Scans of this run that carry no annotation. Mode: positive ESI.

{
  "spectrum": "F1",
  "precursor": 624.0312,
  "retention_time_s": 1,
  "peak_list": [[331.9525, 13], [393.9690, 22], [413.9759, 18], [415.9713, 16], [455.9860, 23], [475.9902, 23], [477.9883, 48], [540.0038, 107], [541.0083, 21], [558.0154, 32], [622.0283, 999], [624.0314, 22]]
}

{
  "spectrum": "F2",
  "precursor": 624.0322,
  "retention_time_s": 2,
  "peak_list": [[291.9375, 11], [331.9538, 21], [351.9589, 13], [393.9687, 29], [413.9756, 20], [415.9691, 19], [455.9845, 28], [475.9926, 37], [477.9874, 54], [540.0048, 129], [541.0112, 21], [558.0138, 45], [622.0281, 999], [624.0297, 26]]
}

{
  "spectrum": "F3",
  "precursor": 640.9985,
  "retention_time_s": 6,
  "peak_list": [[131.9528, 425], [224.0252, 724], [255.9749, 616], [268.9248, 599], [278.9680, 500], [288.9857, 541], [299.9994, 566], [303.0440, 516], [308.9974, 425], [373.8411, 524], [393.9670, 682], [394.9567, 549], [408.8931, 475], [416.0555, 441], [434.0675, 475], [442.5130, 524], [453.9737, 491], [454.8052, 433], [485.9216, 575], [490.1776, 458], [494.0583, 450], [526.2350, 649], [542.0023, 833], [546.0962, 458], [565.9037, 491], [602.0250, 691], [603.0263, 458], [641.0058, 999]]
}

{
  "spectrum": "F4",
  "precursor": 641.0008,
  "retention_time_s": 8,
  "peak_list": [[152.0567, 167], [256.0920, 139], [328.2425, 159], [333.9389, 159], [338.0027, 147], [342.9713, 150], [345.9485, 215], [356.9359, 150], [373.9664, 218], [376.0299, 159], [390.9720, 170], [396.0293, 215], [402.8708, 173], [416.8596, 150], [422.4368, 147], [452.9057, 156], [486.7027, 150], [494.8371, 147], [504.8216, 141], [530.7783, 150], [540.0002, 164], [541.0292, 159], [541.9693, 141], [548.4752, 156], [568.8190, 147], [601.9542, 144], [602.0176, 999], [618.9537, 195]]
}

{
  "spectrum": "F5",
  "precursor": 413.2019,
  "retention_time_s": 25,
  "peak_list": [[110.0713, 181], [128.0679, 105], [129.1002, 181], [130.0465, 120], [130.0879, 113], [132.0724, 88], [136.0720, 146], [137.0449, 345], [147.0762, 173], [152.0571, 158], [153.0390, 324], [158.0905, 95], [158.9960, 126], [175.1152, 123], [181.0929, 241], [182.0855, 95], [187.1074, 999], [188.1100, 190], [199.1072, 827], [200.1108, 90], [209.0915, 323], [209.1348, 102], [210.0975, 93], [226.1559, 84], [227.1032, 201], [245.0989, 107], [267.1188, 89], [284.1207, 85]]
}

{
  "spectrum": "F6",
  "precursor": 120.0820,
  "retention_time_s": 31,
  "peak_list": [[74.9802, 18], [91.0531, 182], [91.0782, 23], [92.0584, 23], [93.0554, 32], [101.0388, 16], [102.0465, 185], [102.9180, 26], [102.9886, 19], [103.0530, 999], [104.0551, 101], [105.0530, 46], [117.0554, 19], [117.9838, 22], [118.0661, 156], [120.0800, 281]]
}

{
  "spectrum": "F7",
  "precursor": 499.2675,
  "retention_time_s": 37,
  "peak_list": [[110.0703, 999], [129.1002, 859], [136.0735, 402], [147.1122, 659], [155.0793, 338], [157.0925, 319], [169.1313, 659], [171.1105, 561], [187.1069, 352], [199.1048, 704], [209.1385, 400], [237.1350, 519], [239.1096, 364], [248.1609, 350], [255.1505, 342], [267.1087, 452], [280.1578, 350], [284.1560, 323], [298.1703, 357], [316.9950, 371], [336.1250, 433], [354.1403, 887], [395.1955, 300], [413.1978, 312], [425.2189, 395], [448.7461, 642], [449.2471, 580], [453.2047, 530]]
}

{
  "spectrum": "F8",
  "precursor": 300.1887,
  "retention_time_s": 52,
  "peak_list": [[102.0547, 113], [110.0711, 106], [112.1138, 77], [114.0879, 93], [129.0999, 322], [136.0620, 290], [143.1182, 76], [147.1106, 115], [155.0806, 102], [158.0927, 130], [159.0880, 86], [165.1056, 75], [166.0841, 106], [176.0816, 91], [178.0648, 100], [183.1499, 104], [185.1051, 96], [185.1631, 120], [186.1268, 88], [187.1084, 999], [188.1099, 113], [196.0466, 76], [213.1317, 89], [226.1228, 86], [227.1055, 79], [243.1692, 99], [244.1619, 112], [249.0894, 79]]
}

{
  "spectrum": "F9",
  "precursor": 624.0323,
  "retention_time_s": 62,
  "peak_list": [[331.9550, 18], [351.9593, 12], [393.9707, 27], [413.9747, 18], [415.9707, 18], [455.9865, 24], [457.9818, 11], [475.9910, 32], [477.9867, 48], [540.0049, 121], [541.0091, 17], [558.0139, 35], [622.0288, 999], [624.0319, 22]]
}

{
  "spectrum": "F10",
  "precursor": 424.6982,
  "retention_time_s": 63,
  "peak_list": [[102.0878, 93], [103.0505, 126], [110.0701, 187], [120.0800, 999], [121.0861, 166], [126.0572, 142], [127.0550, 113], [129.1013, 222], [130.0803, 129], [136.0748, 168], [147.0722, 103], [153.0647, 107], [175.1158, 142], [181.0588, 108], [191.1140, 172], [197.1294, 95], [201.1359, 100], [212.1330, 140], [215.1401, 103], [216.0956, 122], [226.0765, 121], [255.1407, 220], [259.0948, 117], [278.1112, 96], [284.1075, 103], [284.1544, 101], [336.1213, 98], [343.2088, 309]]
}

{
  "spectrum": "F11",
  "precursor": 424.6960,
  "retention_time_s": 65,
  "peak_list": [[103.0535, 247], [110.0693, 211], [120.0795, 999], [129.0999, 166], [136.0719, 207], [145.0574, 166], [173.0549, 116], [175.1184, 102], [185.1109, 91], [191.1166, 270], [199.0707, 175], [209.1184, 131], [210.1271, 152], [213.0870, 113], [219.1083, 151], [222.0930, 92], [228.1346, 103], [255.1422, 341], [272.1684, 132], [289.0752, 137], [295.1937, 121], [296.1282, 113], [313.2001, 151], [325.1492, 100], [326.1797, 101], [336.1158, 102], [343.2065, 260], [371.9774, 102]]
}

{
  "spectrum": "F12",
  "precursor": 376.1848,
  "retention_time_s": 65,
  "peak_list": [[102.0526, 231], [110.0710, 235], [111.0731, 167], [116.0689, 242], [120.0787, 189], [127.0474, 190], [127.0865, 178], [129.1013, 187], [130.9998, 192], [132.1008, 269], [143.1144, 313], [155.0780, 201], [159.0810, 215], [167.0838, 190], [173.1289, 351], [175.1137, 178], [187.1054, 166], [197.0852, 176], [199.0683, 182], [200.0731, 205], [201.1215, 354], [209.0558, 228], [217.0772, 305], [231.0957, 219], [233.1281, 212], [240.1376, 178], [279.1327, 999], [376.1831, 171]]
}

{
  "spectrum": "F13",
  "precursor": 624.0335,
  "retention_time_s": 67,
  "peak_list": [[331.9526, 15], [393.9703, 40], [413.9757, 22], [415.9706, 22], [455.9870, 23], [475.9907, 23], [477.9865, 41], [540.0046, 122], [541.0076, 13], [558.0156, 36], [622.0281, 999], [624.0312, 26]]
}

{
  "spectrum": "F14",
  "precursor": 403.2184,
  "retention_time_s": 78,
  "peak_list": [[102.0535, 422], [110.0682, 406], [120.0790, 610], [129.1020, 271], [130.0490, 318], [138.0626, 255], [141.0683, 241], [141.0994, 310], [143.1154, 253], [147.1131, 225], [157.1286, 255], [159.0797, 250], [159.1099, 345], [171.0747, 369], [171.1132, 248], [173.0911, 999], [173.1262, 250], [187.1058, 290], [188.0775, 227], [195.0871, 218], [201.0863, 593], [203.1414, 415], [215.1387, 320], [218.0836, 225], [244.1601, 285], [252.1065, 371], [287.1715, 236], [361.1786, 264]]
}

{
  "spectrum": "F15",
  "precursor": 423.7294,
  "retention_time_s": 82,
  "peak_list": [[115.0824, 200], [120.0798, 999], [127.0468, 177], [129.0608, 197], [129.0994, 348], [136.0739, 156], [137.0723, 158], [151.0889, 158], [158.0917, 169], [159.0739, 192], [163.0824, 137], [181.0989, 148], [186.0923, 214], [191.1123, 185], [192.1176, 150], [210.0876, 171], [217.0813, 156], [248.1521, 189], [249.1568, 239], [255.1434, 192], [256.0953, 200], [258.1450, 161], [276.1350, 197], [288.0795, 161], [313.2070, 155], [343.2022, 179], [359.1187, 155], [363.1974, 143]]
}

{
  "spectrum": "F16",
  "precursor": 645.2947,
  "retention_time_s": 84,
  "peak_list": [[101.0728, 167], [125.0745, 139], [129.1009, 185], [167.0847, 172], [171.0782, 185], [183.1485, 315], [185.0898, 768], [196.0586, 395], [209.0620, 156], [211.1474, 154], [213.0861, 999], [217.0808, 293], [242.1515, 260], [248.1609, 343], [253.1263, 183], [259.0904, 252], [326.1671, 244], [339.1967, 208], [377.2020, 183], [436.2099, 150], [442.1577, 143], [460.1726, 142], [465.1819, 143], [507.2506, 174], [588.2176, 143], [636.3015, 170], [643.3755, 172], [645.2977, 474]]
}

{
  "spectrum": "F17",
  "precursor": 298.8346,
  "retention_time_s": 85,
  "peak_list": [[103.0535, 230], [110.0705, 165], [116.0683, 209], [120.0818, 652], [121.0852, 156], [129.1013, 999], [130.0637, 176], [130.0860, 450], [131.0513, 102], [147.1108, 288], [169.0969, 169], [175.1171, 116], [185.0410, 123], [187.1421, 283], [195.1111, 137], [197.1296, 118], [201.1237, 122], [222.1189, 232], [224.0908, 101], [229.1543, 122], [240.1319, 466], [241.1375, 166], [242.1287, 142], [249.1225, 194], [258.1481, 171], [276.1520, 201], [286.1617, 105], [296.1751, 114]]
}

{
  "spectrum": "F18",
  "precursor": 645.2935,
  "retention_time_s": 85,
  "peak_list": [[130.0869, 222], [147.1138, 172], [181.0583, 161], [183.1474, 319], [185.0907, 940], [195.0782, 151], [196.0607, 141], [213.0854, 999], [226.1093, 171], [248.1611, 502], [259.0902, 135], [269.1128, 141], [298.1664, 157], [326.1674, 219], [327.1255, 157], [335.1026, 179], [343.1909, 169], [346.1223, 138], [359.1839, 270], [441.1712, 175], [454.2237, 190], [473.7141, 147], [475.1679, 144], [506.2415, 248], [553.1775, 137], [587.7845, 240], [588.2848, 174], [645.2894, 340]]
}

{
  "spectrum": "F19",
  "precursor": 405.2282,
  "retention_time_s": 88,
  "peak_list": [[110.0716, 107], [120.0786, 166], [129.1004, 240], [132.0977, 100], [136.0767, 151], [147.1185, 100], [157.0905, 107], [157.1312, 92], [159.1115, 114], [167.0913, 96], [173.0912, 112], [173.1269, 999], [174.1307, 159], [185.0894, 117], [185.1304, 125], [185.1663, 154], [188.0657, 110], [197.1250, 124], [201.1225, 532], [203.1334, 115], [204.1306, 139], [205.1161, 162], [215.1065, 97], [248.1635, 136], [257.1154, 99], [272.1431, 97], [312.1942, 110], [355.2047, 98]]
}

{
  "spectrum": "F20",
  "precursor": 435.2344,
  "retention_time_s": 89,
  "peak_list": [[110.0720, 392], [120.0794, 325], [126.0894, 270], [129.0691, 441], [129.0985, 245], [132.1015, 337], [136.0725, 245], [140.0681, 498], [169.0953, 235], [171.1074, 250], [173.0932, 283], [181.0985, 248], [183.1497, 325], [185.0924, 382], [203.1016, 999], [211.1460, 258], [213.0791, 310], [226.1116, 285], [231.0980, 399], [244.1624, 823], [264.1778, 280], [271.0879, 258], [272.1636, 364], [280.1161, 243], [325.1887, 444], [335.0966, 240], [354.1816, 235], [435.2378, 230]]
}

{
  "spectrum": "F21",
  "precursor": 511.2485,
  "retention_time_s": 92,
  "peak_list": [[102.0564, 225], [110.0716, 296], [129.0975, 185], [136.0707, 162], [141.1000, 143], [155.1202, 116], [156.0766, 999], [156.1031, 218], [157.0990, 116], [181.0987, 135], [183.0720, 177], [197.1238, 127], [217.0806, 161], [218.1454, 133], [243.0995, 472], [244.1358, 315], [251.1392, 165], [255.1080, 175], [269.1585, 156], [270.1591, 172], [272.1766, 164], [280.1361, 133], [289.1040, 120], [299.1797, 177], [312.1883, 133], [341.1821, 117], [357.0753, 120], [511.2452, 297]]
}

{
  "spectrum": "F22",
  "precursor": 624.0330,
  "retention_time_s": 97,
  "peak_list": [[289.9434, 11], [331.9524, 18], [351.9588, 11], [353.9545, 11], [393.9692, 33], [413.9770, 27], [415.9708, 21], [455.9853, 30], [475.9915, 32], [477.9878, 49], [540.0056, 116], [541.0076, 16], [558.0153, 44], [622.0287, 999], [624.0338, 30]]
}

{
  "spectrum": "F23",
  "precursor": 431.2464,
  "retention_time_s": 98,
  "peak_list": [[110.0692, 199], [120.0780, 152], [129.0997, 476], [130.0872, 306], [136.0726, 254], [140.0723, 132], [167.0856, 165], [173.1289, 165], [183.1121, 177], [185.1271, 145], [186.0830, 187], [187.1436, 625], [196.0680, 197], [199.1072, 140], [201.1215, 180], [211.1112, 175], [215.1360, 249], [217.1184, 999], [227.1317, 164], [245.1113, 180], [247.0945, 140], [301.1140, 192], [332.1268, 137], [332.1667, 132], [340.1725, 199], [366.6915, 137], [373.2182, 130], [387.2428, 152]]
}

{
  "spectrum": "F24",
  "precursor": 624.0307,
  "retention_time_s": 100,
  "peak_list": [[289.9419, 12], [331.9524, 17], [351.9597, 13], [393.9688, 30], [413.9759, 25], [415.9730, 15], [455.9846, 24], [475.9917, 30], [477.9875, 56], [540.0055, 109], [541.0091, 19], [558.0148, 46], [622.0282, 999], [624.0327, 26]]
}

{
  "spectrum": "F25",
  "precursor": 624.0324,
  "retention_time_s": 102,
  "peak_list": [[331.9538, 16], [351.9591, 11], [393.9707, 28], [413.9756, 15], [415.9702, 12], [455.9865, 21], [457.9836, 10], [475.9931, 25], [477.9888, 41], [540.0038, 118], [541.0060, 22], [558.0152, 49], [622.0281, 999], [624.0297, 24]]
}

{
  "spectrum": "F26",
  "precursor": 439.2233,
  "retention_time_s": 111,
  "peak_list": [[102.0548, 167], [110.0694, 849], [143.1152, 379], [156.0731, 200], [169.0993, 253], [171.1134, 301], [190.0948, 185], [194.0926, 170], [199.1080, 622], [215.1387, 999], [216.1383, 200], [221.1022, 441], [227.1024, 760], [231.0961, 223], [233.1086, 208], [239.1124, 266], [249.1027, 288], [250.0818, 204], [267.1070, 286], [268.1096, 177], [308.1025, 188], [321.1029, 169], [334.1783, 202], [354.1688, 360], [356.1453, 379], [378.1419, 304], [396.1518, 498], [424.1361, 272]]
}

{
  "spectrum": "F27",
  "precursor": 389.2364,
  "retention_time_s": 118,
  "peak_list": [[110.0695, 287], [120.0826, 197], [124.0365, 293], [125.0341, 222], [129.1014, 675], [130.0631, 205], [142.0646, 222], [143.1171, 373], [155.1140, 213], [159.0925, 301], [159.1133, 655], [166.0842, 252], [167.0466, 193], [170.0583, 263], [171.1111, 367], [183.1087, 193], [195.0379, 209], [214.1571, 211], [218.1225, 234], [229.1576, 209], [237.1312, 316], [244.1648, 999], [266.1105, 205], [272.1941, 193], [280.1260, 298], [283.0848, 240], [324.0982, 217], [363.1262, 195]]
}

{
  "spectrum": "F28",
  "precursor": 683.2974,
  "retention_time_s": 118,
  "peak_list": [[143.1189, 82], [155.0779, 106], [159.0726, 112], [166.0877, 88], [198.0813, 157], [213.0916, 68], [216.0964, 205], [235.1169, 104], [251.1160, 69], [294.0619, 85], [303.1339, 88], [310.1247, 94], [329.1519, 80], [338.0684, 66], [379.1527, 111], [397.1689, 73], [413.1714, 81], [437.2034, 74], [451.6696, 90], [457.2573, 73], [500.2082, 91], [508.7955, 71], [516.3336, 68], [518.2451, 99], [558.0003, 82], [622.0306, 999], [623.0208, 149], [642.8007, 70]]
}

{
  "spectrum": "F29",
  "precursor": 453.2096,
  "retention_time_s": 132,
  "peak_list": [[120.0796, 691], [121.0830, 142], [130.0828, 128], [159.0928, 168], [159.1121, 162], [166.0916, 165], [173.0589, 122], [175.1180, 330], [177.1021, 999], [178.1043, 189], [185.1027, 129], [197.1281, 122], [205.0971, 256], [215.1387, 154], [219.0731, 145], [223.1066, 211], [231.0921, 127], [234.1407, 200], [235.1123, 178], [242.1216, 151], [244.0865, 119], [255.1430, 558], [267.1003, 200], [272.1684, 160], [282.1516, 134], [288.0869, 133], [343.2145, 330], [359.1202, 194]]
}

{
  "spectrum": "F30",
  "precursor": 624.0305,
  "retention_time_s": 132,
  "peak_list": [[287.9464, 10], [331.9530, 11], [351.9594, 10], [393.9683, 29], [413.9757, 15], [415.9731, 18], [455.9860, 24], [475.9909, 27], [477.9897, 46], [540.0057, 108], [541.0052, 17], [558.0139, 45], [622.0281, 999], [624.0325, 31]]
}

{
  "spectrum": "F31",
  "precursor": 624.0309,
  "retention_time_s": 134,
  "peak_list": [[289.9408, 11], [290.9268, 10], [331.9522, 14], [393.9698, 31], [413.9781, 16], [415.9727, 18], [455.9872, 25], [475.9921, 26], [477.9871, 50], [540.0054, 114], [541.0032, 21], [558.0163, 39], [622.0282, 999], [624.0347, 32]]
}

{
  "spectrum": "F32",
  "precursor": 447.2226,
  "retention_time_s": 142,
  "peak_list": [[105.0673, 221], [110.0709, 263], [120.0796, 500], [126.0515, 238], [129.1025, 464], [130.0825, 235], [147.1102, 242], [159.1123, 249], [173.1259, 685], [188.0678, 254], [195.1119, 286], [201.1266, 235], [203.1003, 265], [212.1366, 245], [213.0849, 228], [217.1336, 999], [218.1312, 235], [226.1201, 242], [227.0980, 263], [231.1021, 261], [235.1041, 369], [245.1270, 498], [253.1190, 395], [262.1662, 210], [298.1318, 226], [332.1592, 258], [350.1718, 575], [447.2175, 803]]
}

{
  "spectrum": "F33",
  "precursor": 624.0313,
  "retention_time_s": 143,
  "peak_list": [[331.9511, 17], [351.9595, 14], [393.9692, 24], [411.9821, 10], [413.9760, 22], [415.9700, 20], [455.9879, 30], [475.9916, 37], [477.9886, 47], [540.0053, 133], [541.0068, 21], [558.0153, 39], [622.0283, 999], [624.0323, 25]]
}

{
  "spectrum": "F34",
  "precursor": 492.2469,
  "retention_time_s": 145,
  "peak_list": [[102.0525, 269], [110.0738, 388], [113.0706, 671], [129.0992, 297], [142.1208, 303], [155.0812, 278], [157.1319, 276], [159.0739, 347], [161.0762, 753], [169.0550, 399], [176.1198, 237], [187.1434, 995], [187.1697, 251], [189.0703, 481], [195.0856, 297], [197.1301, 593], [203.1010, 420], [209.1223, 230], [215.1386, 422], [217.0823, 235], [221.0953, 379], [244.1264, 356], [244.1623, 449], [248.0993, 233], [254.1497, 999], [272.1591, 338], [278.1121, 308], [329.1853, 331]]
}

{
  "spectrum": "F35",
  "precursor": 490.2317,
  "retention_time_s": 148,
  "peak_list": [[120.0793, 999], [129.1023, 337], [151.0497, 422], [168.0654, 374], [173.1285, 331], [175.1186, 542], [185.0946, 312], [189.0802, 370], [196.0692, 254], [197.1283, 418], [201.1189, 312], [203.0987, 753], [212.1034, 279], [213.0882, 461], [215.1387, 484], [217.0795, 308], [229.1531, 343], [231.0942, 389], [243.1319, 319], [254.1514, 459], [255.1422, 261], [272.1326, 269], [276.1419, 306], [341.2383, 271], [343.2089, 337], [371.1411, 325], [421.2104, 273], [458.2231, 275]]
}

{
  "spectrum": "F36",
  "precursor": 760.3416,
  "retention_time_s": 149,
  "peak_list": [[102.0528, 220], [129.0997, 559], [185.0903, 461], [197.0582, 211], [213.0851, 999], [229.1118, 241], [230.1460, 285], [231.0954, 264], [244.0904, 246], [249.1017, 220], [254.1181, 216], [258.1470, 206], [273.1203, 211], [326.1639, 373], [339.2045, 204], [340.1393, 216], [343.1867, 246], [377.1995, 260], [450.1780, 225], [454.2160, 299], [478.2411, 209], [541.2422, 232], [708.3428, 209], [721.9292, 225], [757.3420, 250], [757.3607, 350], [758.3340, 236], [760.3368, 512]]
}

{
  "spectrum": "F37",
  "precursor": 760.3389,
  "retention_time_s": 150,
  "peak_list": [[129.1017, 406], [153.0720, 214], [185.0905, 416], [209.0619, 219], [213.0874, 909], [217.0737, 244], [230.1522, 336], [243.1063, 334], [244.1033, 262], [249.1116, 309], [326.1697, 735], [331.1883, 281], [339.1978, 277], [340.2017, 232], [364.1803, 224], [377.2016, 508], [424.1468, 301], [436.2194, 262], [441.1637, 326], [447.2070, 281], [454.2294, 755], [475.1621, 249], [476.1919, 229], [618.2502, 219], [736.3406, 301], [751.8560, 281], [758.4178, 222], [760.3367, 999]]
}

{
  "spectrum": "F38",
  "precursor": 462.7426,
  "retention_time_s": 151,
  "peak_list": [[102.0566, 304], [110.0698, 585], [129.1015, 999], [130.0478, 624], [141.1000, 209], [143.1172, 227], [144.0788, 256], [147.0783, 333], [157.0970, 392], [159.0921, 229], [169.0923, 263], [173.1274, 300], [183.1471, 236], [185.0934, 290], [186.1217, 286], [199.1128, 464], [211.1427, 256], [214.1116, 232], [217.1413, 247], [227.1003, 270], [231.0959, 211], [237.1319, 227], [244.1280, 225], [256.1248, 243], [267.1070, 279], [283.1319, 256], [296.1240, 247], [395.1871, 493]]
}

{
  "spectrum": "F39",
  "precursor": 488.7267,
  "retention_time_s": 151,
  "peak_list": [[103.0527, 42], [112.0843, 35], [115.0846, 35], [116.0704, 47], [120.0800, 999], [121.0828, 99], [129.0655, 75], [140.0791, 59], [158.0926, 56], [159.0752, 41], [173.0563, 42], [175.1174, 160], [177.1004, 161], [191.1171, 167], [203.1111, 35], [205.0966, 58], [212.1377, 39], [219.1100, 46], [255.1449, 440], [272.1698, 124], [276.1347, 119], [288.0818, 119], [326.1818, 55], [343.2075, 319], [344.2094, 71], [359.1192, 62], [385.1309, 39], [458.2326, 118]]
}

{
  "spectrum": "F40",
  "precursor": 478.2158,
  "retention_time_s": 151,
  "peak_list": [[110.0706, 999], [120.0788, 297], [127.0479, 168], [129.1026, 940], [130.1032, 248], [136.0755, 213], [156.0777, 238], [157.0972, 406], [159.0712, 151], [175.1212, 235], [185.0564, 252], [195.0760, 175], [201.1199, 307], [202.0843, 227], [212.1021, 155], [213.0861, 190], [220.0872, 151], [230.0744, 259], [239.1191, 154], [244.0875, 149], [247.1069, 162], [269.1299, 151], [277.1360, 152], [279.1304, 438], [280.0972, 169], [292.1393, 282], [322.1121, 163], [326.1258, 170]]
}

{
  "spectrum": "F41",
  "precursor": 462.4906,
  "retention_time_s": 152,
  "peak_list": [[102.0532, 334], [110.0697, 824], [129.1018, 999], [130.0517, 391], [130.0844, 391], [136.0779, 397], [143.1167, 297], [147.0753, 459], [154.0924, 548], [170.0557, 360], [175.0668, 300], [175.1158, 402], [185.0863, 352], [186.1229, 383], [196.1075, 370], [197.1324, 399], [199.1060, 751], [212.0967, 378], [215.1352, 297], [217.0816, 360], [230.0791, 381], [235.1107, 397], [237.1317, 420], [244.0875, 313], [249.1003, 775], [254.1258, 331], [267.1070, 524], [408.6999, 342]]
}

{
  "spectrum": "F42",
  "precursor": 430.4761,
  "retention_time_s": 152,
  "peak_list": [[110.0709, 999], [115.0831, 205], [121.0837, 235], [129.1020, 436], [155.0828, 271], [157.1293, 369], [167.0822, 223], [169.0632, 199], [175.1188, 277], [176.1231, 221], [181.1026, 190], [183.1516, 250], [187.1044, 261], [187.1417, 266], [199.1070, 241], [208.1121, 199], [209.1355, 232], [211.1439, 333], [215.0904, 223], [215.1350, 290], [227.1009, 188], [237.1370, 224], [240.1426, 203], [249.1033, 253], [255.1348, 192], [284.1203, 226], [331.2204, 199], [345.2101, 217]]
}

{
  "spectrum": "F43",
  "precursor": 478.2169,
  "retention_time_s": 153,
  "peak_list": [[110.0708, 793], [129.1000, 999], [136.0756, 494], [157.0959, 282], [158.0908, 284], [167.0429, 294], [173.1318, 215], [175.1192, 330], [183.1479, 210], [185.0522, 238], [187.1086, 245], [195.0803, 610], [201.1229, 206], [226.1143, 223], [235.0712, 247], [236.1074, 233], [237.1313, 237], [244.0892, 228], [247.1153, 357], [249.1023, 250], [263.1374, 206], [279.1335, 522], [283.1383, 208], [292.1383, 580], [322.1131, 198], [355.1606, 265], [389.1577, 247], [416.1855, 235]]
}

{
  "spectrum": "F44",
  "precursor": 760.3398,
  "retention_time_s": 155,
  "peak_list": [[129.1025, 646], [173.1216, 244], [183.1483, 233], [185.0901, 602], [196.0588, 340], [211.1478, 206], [213.0858, 998], [230.1495, 351], [231.0969, 194], [245.0817, 211], [249.1057, 616], [250.1105, 211], [326.1680, 739], [339.1967, 265], [343.1971, 195], [344.1482, 181], [377.2043, 495], [442.1523, 210], [454.2193, 243], [460.1828, 184], [478.2448, 306], [669.3184, 221], [677.8190, 203], [686.8026, 241], [703.8281, 192], [751.8381, 186], [758.3703, 194], [760.3410, 999]]
}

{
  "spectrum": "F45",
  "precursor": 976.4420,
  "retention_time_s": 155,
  "peak_list": [[112.0863, 48], [121.0407, 42], [175.1157, 83], [189.0969, 55], [215.1427, 44], [255.1449, 48], [272.1664, 61], [343.2093, 265], [344.2115, 57], [458.2336, 82], [475.1805, 42], [480.0258, 43], [510.5121, 41], [519.2275, 78], [599.6225, 42], [607.6269, 45], [622.0282, 61], [638.1573, 46], [723.1071, 49], [728.4688, 42], [729.7101, 44], [758.6846, 49], [766.6100, 44], [816.3630, 44], [826.8652, 43], [855.5350, 47], [892.0430, 53], [976.4446, 999]]
}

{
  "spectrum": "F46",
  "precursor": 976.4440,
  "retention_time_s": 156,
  "peak_list": [[136.0683, 52], [170.0970, 52], [301.1829, 55], [343.2109, 136], [344.2163, 63], [379.1779, 54], [397.2149, 55], [425.6950, 56], [458.2328, 184], [466.9045, 74], [467.2185, 58], [514.2311, 62], [522.1932, 55], [574.2383, 57], [616.2373, 63], [652.8458, 53], [688.2823, 70], [709.2805, 53], [712.6980, 52], [715.7456, 52], [749.7208, 67], [800.1132, 58], [823.7090, 55], [926.4822, 53], [931.5170, 51], [959.4461, 54], [970.8536, 73], [976.4464, 999]]
}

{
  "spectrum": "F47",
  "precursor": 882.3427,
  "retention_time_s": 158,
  "peak_list": [[184.1136, 74], [207.1140, 140], [213.0886, 77], [227.1042, 371], [235.1063, 90], [284.1227, 101], [320.1174, 72], [353.1423, 81], [371.1548, 127], [399.1544, 114], [407.1672, 108], [458.1887, 73], [468.1654, 77], [476.1958, 999], [477.2027, 313], [543.2031, 119], [591.2318, 107], [592.2157, 71], [633.2469, 146], [644.2399, 88], [648.2494, 72], [672.2614, 89], [690.2631, 91], [691.2805, 85], [777.3052, 196], [778.3057, 83], [880.3517, 71], [882.3450, 674]]
}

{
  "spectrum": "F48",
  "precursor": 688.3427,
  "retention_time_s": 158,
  "peak_list": [[102.0552, 161], [114.0537, 130], [129.0585, 92], [129.1013, 143], [217.1108, 102], [218.1488, 243], [229.0808, 393], [229.1228, 115], [230.0860, 101], [245.0760, 302], [246.0749, 101], [274.1425, 87], [300.1235, 111], [301.1242, 96], [330.1277, 165], [331.2384, 130], [340.1124, 166], [358.1238, 408], [359.1365, 98], [360.1160, 96], [373.1642, 120], [406.2133, 86], [431.0913, 115], [460.2769, 172], [471.2043, 178], [475.0634, 90], [622.0302, 93], [688.3444, 999]]
}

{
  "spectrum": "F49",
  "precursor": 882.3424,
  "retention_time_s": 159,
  "peak_list": [[199.1074, 146], [207.1089, 94], [227.1015, 363], [228.1010, 84], [270.1044, 95], [284.1203, 211], [320.1249, 92], [343.1235, 84], [353.1487, 127], [361.1458, 126], [371.1541, 199], [407.1538, 168], [440.1761, 113], [458.1827, 170], [476.1969, 936], [477.2020, 304], [486.1866, 86], [543.1987, 182], [544.2014, 106], [633.2520, 173], [648.2437, 106], [672.2425, 84], [690.2653, 86], [714.2857, 82], [777.2995, 192], [778.3079, 92], [865.3376, 96], [882.3427, 999]]
}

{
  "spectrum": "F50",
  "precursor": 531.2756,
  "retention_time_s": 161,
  "peak_list": [[102.0539, 291], [120.0772, 287], [127.0860, 300], [129.1009, 298], [130.0513, 370], [147.0785, 251], [155.0834, 319], [157.0927, 378], [171.1105, 211], [175.1210, 230], [181.0967, 259], [183.1068, 323], [187.1084, 304], [187.1400, 270], [197.1286, 348], [201.1212, 381], [213.0875, 221], [215.1340, 230], [216.1257, 227], [229.1540, 999], [230.1547, 372], [243.1304, 230], [268.1346, 219], [270.1448, 230], [296.1307, 244], [313.1831, 217], [439.1973, 238], [464.1734, 210]]
}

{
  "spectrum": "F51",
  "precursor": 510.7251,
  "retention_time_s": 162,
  "peak_list": [[102.0526, 546], [110.0692, 538], [112.0861, 239], [120.0807, 210], [128.0685, 199], [129.1007, 376], [130.0611, 359], [136.0735, 343], [140.0827, 245], [158.0899, 516], [159.0898, 781], [167.0782, 309], [171.0783, 210], [175.1190, 828], [189.0830, 202], [212.1021, 299], [221.1015, 223], [226.1132, 248], [227.1025, 283], [233.0939, 319], [240.0968, 266], [241.0810, 383], [255.1440, 239], [267.1076, 280], [272.1688, 999], [274.1141, 199], [324.1119, 223], [458.2578, 200]]
}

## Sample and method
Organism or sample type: Mus musculus
MS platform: maXis
Preparation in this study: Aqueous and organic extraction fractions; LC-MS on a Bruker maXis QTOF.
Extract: aqueous
Study: Mouse dataset
MassIVE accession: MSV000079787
